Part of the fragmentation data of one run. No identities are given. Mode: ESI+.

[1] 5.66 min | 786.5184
strong (>30%): 300.1669 346.1732 727.5065 786.5131
medium (5-30%): 282.1582 301.1529 328.1587 347.1654 413.2903 442.2278 498.2800 545.3564 614.3681 615.3938 666.4722 705.5336 726.4874 728.5157

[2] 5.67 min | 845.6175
strong (>30%): 673.4651 845.6082
medium (5-30%): 251.0987 279.0864 280.0938 297.1043 449.2124 506.2844 561.3411 562.3448 674.4718 733.4818 734.4872 785.5945 786.6017 842.6476 843.6583
weak (<5%): 431.2106

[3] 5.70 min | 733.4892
strong (>30%): 561.3421 673.4656 733.4867
medium (5-30%): 150.1317 195.0746 279.0905 449.2133 491.2191 509.2422 543.3276 557.3219 562.3397 563.3354 621.3569 674.4758 675.4673 730.5309 731.5793

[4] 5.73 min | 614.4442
strong (>30%): 502.3139 614.4387
medium (5-30%): 390.1879 503.3180
weak (<5%): 391.1852 446.2423

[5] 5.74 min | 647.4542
strong (>30%): 535.3257 647.4494
medium (5-30%): 423.1986 517.3182 536.3309
weak (<5%): 150.1239 293.0699 311.0736 405.1995 406.1867 424.1972 513.4769 537.3348 538.3597 607.3782 632.5485 644.3859 645.4655

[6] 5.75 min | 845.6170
strong (>30%): 785.5891 845.6059
medium (5-30%): 233.0802 261.0785 279.0877 280.0956 297.0989 449.2135 450.2109 561.3370 621.3511 673.4689 674.4664 733.4904 734.4847 786.5972 842.6410 843.6321

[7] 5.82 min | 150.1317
strong (>30%): 135.1062 150.1298
medium (5-30%): 134.0979
weak (<5%): 120.0819 136.1096

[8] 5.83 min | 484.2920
strong (>30%): 484.2892
weak (<5%): 244.0849 316.1020 441.3632 482.3521 482.4681

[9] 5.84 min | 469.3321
strong (>30%): 469.3270
medium (5-30%): 256.8385 329.1733 467.1012 467.3853
weak (<5%): 465.3566 466.4466

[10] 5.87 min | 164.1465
strong (>30%): 164.1458
medium (5-30%): 120.0816 134.0991 135.1057 148.1128
weak (<5%): 149.1213

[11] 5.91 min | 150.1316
strong (>30%): 135.1059 150.1297
medium (5-30%): 134.0974 136.1089

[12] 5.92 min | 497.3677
strong (>30%): 497.3639
medium (5-30%): 158.9660
weak (<5%): 226.9590 329.1758 364.8069 453.3703 455.3899 494.5648 495.3824 495.5821

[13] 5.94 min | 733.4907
strong (>30%): 673.4634 733.4835
medium (5-30%): 251.0916 279.0891 297.0978 449.2145 505.2746 561.3383 562.3387 617.3974 621.3651 622.3739 674.4678 675.4741 730.5253 731.5237
weak (<5%): 189.0888 509.2328

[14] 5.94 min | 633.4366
strong (>30%): 521.3099 523.3221 633.4362
medium (5-30%): 158.9627 226.9539 409.1835 410.1781 411.1986 465.2515 467.2588 522.3048 524.3184 585.9377
weak (<5%): 447.2235 478.3171 497.3565 579.3930 631.0461

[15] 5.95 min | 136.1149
strong (>30%): 136.1125
medium (5-30%): 121.0905
weak (<5%): 134.0983

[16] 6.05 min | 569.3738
strong (>30%): 329.1747 401.1981
medium (5-30%): 402.1947

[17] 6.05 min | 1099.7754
strong (>30%): 313.1813 553.3889 554.3909
medium (5-30%): 263.2007 314.1852 555.3876 569.3812
weak (<5%): 570.3857

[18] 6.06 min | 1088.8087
strong (>30%): 313.1816 314.1869 553.3872 554.3917
medium (5-30%): 315.1805 555.3889 556.3921
weak (<5%): 263.2025

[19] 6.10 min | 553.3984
strong (>30%): 313.1836
medium (5-30%): 314.1860
weak (<5%): 263.2007 315.1824

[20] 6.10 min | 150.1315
strong (>30%): 135.1055 150.1291
medium (5-30%): 134.0963 136.1076
weak (<5%): 120.0824

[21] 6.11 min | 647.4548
strong (>30%): 647.4481
medium (5-30%): 423.2001 535.3229 536.3277 537.3385
weak (<5%): 195.0676 213.0777 286.1537 365.1944 391.2788 425.2129 477.3162 478.3119 479.2505 538.3303 589.4402 591.3818 645.4770

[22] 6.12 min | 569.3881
strong (>30%): 569.3825
weak (<5%): 269.1280 329.1761 366.2201 372.0619 401.1922 402.2207 499.3614 527.3781 566.3723 567.4138

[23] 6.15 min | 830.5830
strong (>30%): 334.1673 770.5532 830.5760
medium (5-30%): 150.1294 277.1084 288.1600 295.1159 486.2778 544.2875 596.3727 598.4059 599.4014 656.4120 658.4330 710.5320 768.5397 771.5590 828.5596

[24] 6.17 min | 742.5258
strong (>30%): 212.1193 308.1524 460.2667 572.3873 632.4129 684.5176 685.5209 742.5190
medium (5-30%): 205.0929 213.1228 251.0992 269.1035 290.1389 515.3301 570.3748 630.3955 633.4149 687.4785

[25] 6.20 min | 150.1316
strong (>30%): 135.1050 150.1287
medium (5-30%): 134.0960 136.1081
weak (<5%): 120.0811

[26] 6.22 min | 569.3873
strong (>30%): 327.1971 569.3851
medium (5-30%): 277.2187 313.1795 314.1869 328.2041 401.1951 567.4062
weak (<5%): 158.9646 226.9460 263.1943 315.1846 329.1986 391.2896 402.2061 552.5250 566.4587

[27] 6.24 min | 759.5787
strong (>30%): 647.4465 759.5732
medium (5-30%): 423.1998 535.3223 536.3257 648.4457
weak (<5%): 212.1176 405.1868 424.1994 517.3162 649.4528 756.5063 757.5540

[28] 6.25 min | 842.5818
strong (>30%): 346.1650 782.5535 842.5715
medium (5-30%): 254.1541 282.1527 300.1620 318.1715 328.1555 498.2796 499.2837 558.3004 610.4051 611.4037 670.4297 722.5337 730.4462 783.5598 784.5673

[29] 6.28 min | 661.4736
strong (>30%): 661.4643
medium (5-30%): 225.0788 377.1906 489.3164 490.3181 549.3358 550.3398 601.4408 602.4452 658.4976 659.5018
weak (<5%): 161.0609 179.0710 207.0672 378.1955 437.2118 546.3730 603.4478

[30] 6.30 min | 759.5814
strong (>30%): 647.4454 756.5368 757.5420 759.5726
medium (5-30%): 256.1364 320.1507 321.1477 360.1425 423.1944 472.2655 535.3255 584.3909 585.3959 644.4078 645.4138 648.4502 696.5148 697.5164

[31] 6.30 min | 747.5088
strong (>30%): 233.0812 251.0954 687.4837 688.5043 689.5082 744.5389 745.5427 747.5018
medium (5-30%): 205.0857 252.0956 319.1918 350.2612 442.2723 572.3846 575.3474 576.3715 635.3873 666.5219

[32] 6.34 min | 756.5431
strong (>30%): 756.5392
medium (5-30%): 256.1354 274.1447 320.1512 360.1408 472.2653 473.2754 535.3222 584.3909 585.3945 644.4132 645.4120 647.4485 696.5199 697.5219 753.4704
weak (<5%): 292.1587 302.1389

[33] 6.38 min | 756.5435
strong (>30%): 150.1299 535.3212 647.4507 756.5421
medium (5-30%): 151.1297 256.1341 274.1454 302.1452 320.1527 423.2014 472.2689 501.3182 584.3937 585.3912 644.4176 648.4558 696.5208 697.5214

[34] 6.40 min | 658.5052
strong (>30%): 225.0775 489.3194 549.3411 656.4791 658.5021
medium (5-30%): 207.0676 377.1923 432.2268 434.2558 437.2103 445.3276 544.3578 545.3615 546.3762 550.3176 601.4396 602.4468 655.5242

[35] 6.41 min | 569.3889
strong (>30%): 569.3856
medium (5-30%): 313.1848 329.1735 330.1726 401.2253 553.5489

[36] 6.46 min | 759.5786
strong (>30%): 647.4528 759.5774
medium (5-30%): 423.2027 535.3241 648.4544 756.5336 757.0369 757.5418
weak (<5%): 150.1274 320.1470 405.1954 424.2122 472.2739 532.2869 536.3328 644.4186 649.4520 758.0390

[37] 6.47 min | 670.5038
strong (>30%): 558.3785 670.5018
medium (5-30%): 446.2538 447.2516 559.3773
weak (<5%): 316.1175 334.1284 428.2379 429.2412 560.3872 601.3529 667.1170 667.4740

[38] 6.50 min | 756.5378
strong (>30%): 756.5326
medium (5-30%): 647.4559
weak (<5%): 150.1279 151.1410 320.1513 321.1446 442.1578 517.3022 535.3243 575.4345 576.4338 648.4429 686.4498 690.7596 696.5135 712.4419 723.2322 754.4685

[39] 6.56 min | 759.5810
strong (>30%): 647.4477 757.5628 759.5762
medium (5-30%): 423.1915 515.3813 517.3192 535.3172 536.3252 648.4545 756.5215 757.0311
weak (<5%): 158.9666 376.2467 377.2466 431.2558 432.2386 561.3884 645.4471

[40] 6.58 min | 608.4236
strong (>30%): 608.4182
weak (<5%): 481.2951 569.4613 605.3400

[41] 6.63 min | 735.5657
strong (>30%): 150.1297
medium (5-30%): 135.1099 151.1331 667.4536
weak (<5%): 597.4196

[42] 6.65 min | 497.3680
strong (>30%): 497.3667
medium (5-30%): 158.9649 329.1822
weak (<5%): 226.9564 263.2008 330.1964 331.1718 495.4209

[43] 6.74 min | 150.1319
strong (>30%): 135.1057 150.1296
medium (5-30%): 134.0968 136.1087
weak (<5%): 120.0823

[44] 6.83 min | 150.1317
strong (>30%): 135.1057 150.1296
medium (5-30%): 134.0969 136.1084
weak (<5%): 120.0816

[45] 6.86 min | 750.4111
strong (>30%): 709.3792 710.3881 711.3796
medium (5-30%): 653.3172 693.3472 694.3580 695.3512 696.3528 712.3875

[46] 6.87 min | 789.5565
strong (>30%): 789.5480
medium (5-30%): 189.0941 207.1045 279.0890 297.0961 505.2790 565.3026 617.4049 618.4030 673.4705 675.4585 677.4234 678.4265 729.5284 730.5296 786.5845 787.5879
weak (<5%): 674.4543

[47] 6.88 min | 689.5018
strong (>30%): 577.3735 579.3843 689.4974
medium (5-30%): 353.1232 447.2284 465.2470 467.2604 578.3709 580.3865 666.8043 673.0140 686.4507

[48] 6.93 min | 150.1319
strong (>30%): 135.1057 150.1300
medium (5-30%): 134.0981
weak (<5%): 120.0813 136.1092

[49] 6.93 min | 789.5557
strong (>30%): 729.5309 789.5502
medium (5-30%): 233.0825 251.0944 279.0922 297.1007 393.1530 505.2816 506.2762 617.4055 618.4130 674.4619 677.4236 678.4255 730.5361 731.5435 786.5850 787.5924

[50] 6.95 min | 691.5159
strong (>30%): 689.4907 691.5062
medium (5-30%): 465.2415 467.2599 577.3676 578.3653 579.3783 580.3821
weak (<5%): 353.1359 447.2318 449.2416 524.3687 555.4490 635.4583 667.1248 667.7892

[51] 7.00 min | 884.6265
strong (>30%): 600.3486 712.4731 824.6007 884.6260
medium (5-30%): 282.1566 301.1684 302.1811 310.1309 328.1554 374.1587 375.1674 470.2167 488.2316 629.3942 713.4714 714.4813 772.4994 825.6017

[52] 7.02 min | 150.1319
strong (>30%): 135.1058 150.1297
medium (5-30%): 134.0974
weak (<5%): 136.1092

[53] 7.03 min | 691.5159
strong (>30%): 577.3685 689.4978 691.5082
medium (5-30%): 226.9513 353.1262 465.2462 466.2353 467.2668 578.3695 579.3860 580.3880 586.6437 621.9000 666.8114
weak (<5%): 421.2673 581.3815

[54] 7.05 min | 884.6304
strong (>30%): 282.1550 302.1734 374.1690 600.3538 712.4729 713.4750 824.5984
medium (5-30%): 226.1549 226.9551 256.1771 393.1627 414.1458 488.2260 531.3471 602.3524 772.4984 826.6155 866.6867

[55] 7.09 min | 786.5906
strong (>30%): 279.0909 297.1025 617.4091 729.5263
medium (5-30%): 233.0797 261.0784 353.1696 361.2303 391.2788 417.2971 505.2821 506.2717 618.3901 672.4456 677.4287 730.5357 784.5892 786.5809

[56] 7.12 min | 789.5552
strong (>30%): 279.0876 297.0983 729.5286 730.5345 789.5477
medium (5-30%): 205.0872 226.9512 233.0839 251.0957 261.0802 280.1013 353.1604 393.1476 505.2778 617.4021 618.4088 677.4266 678.4384

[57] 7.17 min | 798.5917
strong (>30%): 686.4594 798.5865
medium (5-30%): 150.1369 462.2045 463.1959 500.2651 518.2746 574.3329 575.3392 630.3994 687.4714
weak (<5%): 688.4556 691.5237

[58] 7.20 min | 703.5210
strong (>30%): 591.3832 703.5115
medium (5-30%): 479.2579 592.3886
weak (<5%): 322.1628 350.1568 367.1387 434.2892 461.2498 462.2697 480.2594 593.3908

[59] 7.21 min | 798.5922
strong (>30%): 686.4628 798.5834
medium (5-30%): 462.2069 556.3270 574.3295 575.3309
weak (<5%): 150.1304 463.2105 557.3248 630.4037 687.4683

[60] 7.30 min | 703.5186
strong (>30%): 591.3884 703.5115
medium (5-30%): 276.1599 286.1500 322.1628 350.1649 434.2911 462.2849 479.2579 592.3909
weak (<5%): 245.1241 262.1374 287.1475 304.1573 323.1775 367.1399 480.2664 593.3860

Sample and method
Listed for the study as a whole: unidentified soil organisms, unidentified plant colonizing microorganisms
MS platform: micrOTOF-Q II
Preparation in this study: Swabs soaked in ethyl acetate used to sample plant surfaces and soil; extracts analysed by LC-MS on a micrOTOF-Q II.
Extract: ethyl acetate
Material: soil swab
Project: Tomato Plant 3D Swabs with controls
MassIVE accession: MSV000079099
